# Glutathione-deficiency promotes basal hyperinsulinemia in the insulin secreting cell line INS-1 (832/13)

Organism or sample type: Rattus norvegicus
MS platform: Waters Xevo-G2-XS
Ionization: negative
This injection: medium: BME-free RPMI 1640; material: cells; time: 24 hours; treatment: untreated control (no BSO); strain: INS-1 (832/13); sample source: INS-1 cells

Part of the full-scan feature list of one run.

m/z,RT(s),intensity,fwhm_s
710.479,45,4.6e4,2
645.448,45,3.8e4,3
766.818,45,3.2e4,4
669.450,45,2.7e4,3
790.834,45,2.5e4,3
810.560,45,2.5e4,3
643.430,45,2.2e4,3
709.480,45,1.9e4,3
693.451,45,1.5e4,4
657.448,45,7.7e3,3
507.270,45,6.0e3,2
686.476,45,5.3e4,3
784.582,45,1.9e4,4
660.462,45,1.5e4,3
684.458,45,1.1e4,3
617.418,45,8.3e3,3
676.493,45,5.4e3,3
662.477,46,1.5e4,4
683.469,46,5.3e3,3
1062.811,46,5.2e3,11
76.969,47,2.3e4,7
279.231,47,1.5e4,11
129.090,47,9.5e3,7
256.958,48,5.6e3,3
1036.794,49,5.9e3,11
143.228,49,5.3e4,3
309.204,49,3.6e4,3
1040.827,49,5.2e3,22
158.060,50,1.1e4,8
297.152,50,1.6e4,19
167.978,50,1.3e4,8
340.203,50,1.0e4,47
171.137,50,3.7e4,3
269.246,50,5.6e3,3
1012.796,50,5.3e3,20
326.187,51,1.8e4,57
822.536,51,1.0e4,4
337.234,51,6.3e3,10
232.922,52,1.4e4,4
232.925,52,1.4e4,9
